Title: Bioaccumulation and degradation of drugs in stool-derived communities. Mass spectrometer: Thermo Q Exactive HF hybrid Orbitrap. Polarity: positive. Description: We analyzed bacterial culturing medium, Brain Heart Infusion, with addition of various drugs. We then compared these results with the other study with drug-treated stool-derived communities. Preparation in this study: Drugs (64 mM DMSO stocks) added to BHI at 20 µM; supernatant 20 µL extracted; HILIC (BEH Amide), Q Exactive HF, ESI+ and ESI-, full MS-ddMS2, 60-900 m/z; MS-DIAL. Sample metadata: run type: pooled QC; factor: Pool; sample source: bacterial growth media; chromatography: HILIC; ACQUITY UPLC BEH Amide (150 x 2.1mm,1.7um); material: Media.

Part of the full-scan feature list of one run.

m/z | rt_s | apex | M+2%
271.177 | 68 | 9.9e5 | -
181.079 | 68 | 7.6e5 | -
182.101 | 68 | 6.9e5 | -
492.118 | 68 | 6.6e5 | -
105.066 | 68 | 6.2e5 | -
198.087 | 68 | 5.3e5 | -
365.091 | 68 | 4.3e5 | -
218.154 | 68 | 4.1e5 | -
279.083 | 68 | 3.8e5 | -
152.071 | 68 | 1.7e6 | -
116.107 | 68 | 8.6e5 | -
193.058 | 68 | 7.1e5 | -
207.124 | 68 | 6.6e5 | -
243.149 | 68 | 5.7e5 | -
258.134 | 68 | 5.4e5 | -
281.107 | 68 | 4.5e5 | -
136.043 | 68 | 4.4e5 | -
301.137 | 68 | 4.0e5 | -
537.536 | 68 | 4.0e5 | -
289.155 | 68 | 3.3e5 | -
98.060 | 68 | 3.1e5 | -
123.092 | 69 | 3.9e6 | -
494.134 | 69 | 6.5e5 | -
72.045 | 69 | 4.4e5 | -
312.028 | 70 | 1.2e6 | -
107.071 | 70 | 8.2e5 | -
233.113 | 70 | 7.8e5 | -
423.199 | 70 | 7.0e5 | -
190.098 | 70 | 4.1e5 | -
100.040 | 70 | 1.3e6 | -
477.118 | 70 | 1.2e6 | -
307.049 | 70 | 1.1e6 | -
213.100 | 70 | 7.0e5 | -
213.087 | 70 | 6.6e5 | -
267.169 | 70 | 2.9e6 | -
215.118 | 70 | 1.7e6 | -
129.066 | 70 | 7.6e5 | -
251.176 | 70 | 5.8e5 | -
275.160 | 70 | 4.6e5 | -
283.051 | 70 | 3.9e5 | -
449.159 | 70 | 3.8e5 | -
282.120 | 71 | 3.9e6 | -
267.078 | 71 | 2.1e6 | -
260.106 | 71 | 1.3e6 | -
61.274 | 71 | 3.9e5 | -
303.149 | 71 | 3.8e5 | -
456.191 | 71 | 3.1e5 | -
250.116 | 71 | 5.3e5 | -
487.230 | 71 | 3.4e5 | -
61.273 | 72 | 5.0e5 | -
117.066 | 72 | 3.6e5 | -
541.150 | 72 | 3.3e5 | -
247.091 | 72 | 2.1e6 | -
293.113 | 72 | 1.8e6 | -
156.113 | 72 | 9.2e5 | -
150.111 | 72 | 7.9e5 | -
138.105 | 72 | 3.2e5 | -
328.916 | 72 | 4.9e5 | -
283.123 | 72 | 4.0e5 | -
182.093 | 72 | 3.7e5 | -
298.116 | 73 | 2.7e6 | -
263.124 | 73 | 1.0e6 | -
206.056 | 73 | 4.8e5 | -
314.090 | 73 | 3.7e5 | -
111.092 | 74 | 4.9e6 | -
139.123 | 74 | 1.1e6 | -
214.134 | 74 | 8.4e5 | -
239.139 | 74 | 7.4e5 | -
295.111 | 74 | 6.3e5 | -
222.087 | 74 | 6.0e5 | -
376.059 | 74 | 6.0e5 | -
278.186 | 74 | 4.8e5 | -
273.192 | 74 | 3.9e5 | -
281.186 | 74 | 3.8e5 | -
259.108 | 74 | 4.8e6 | -
86.060 | 74 | 2.9e6 | -
321.192 | 74 | 1.7e6 | -
211.108 | 74 | 1.6e6 | -
231.080 | 74 | 5.9e5 | -
177.139 | 74 | 5.7e5 | -
565.567 | 74 | 3.6e5 | -
301.130 | 74 | 4.4e6 | -
69.033 | 74 | 4.4e5 | -
69.034 | 74 | 3.6e5 | -
333.202 | 74 | 3.1e5 | -
127.039 | 75 | 1.4e6 | -
120.081 | 76 | 2.3e6 | -
231.134 | 76 | 1.3e6 | -
229.138 | 76 | 6.6e5 | -
260.112 | 76 | 5.8e5 | -
169.058 | 76 | 1.0e6 | -
311.074 | 76 | 4.5e5 | -
242.022 | 76 | 3.8e5 | -
422.204 | 76 | 3.3e5 | -
446.196 | 77 | 1.1e6 | -
302.133 | 77 | 7.3e5 | -
150.058 | 77 | 3.9e5 | -
149.023 | 77 | 3.6e5 | -
167.090 | 77 | 3.2e5 | -
118.065 | 77 | 1.7e6 | -
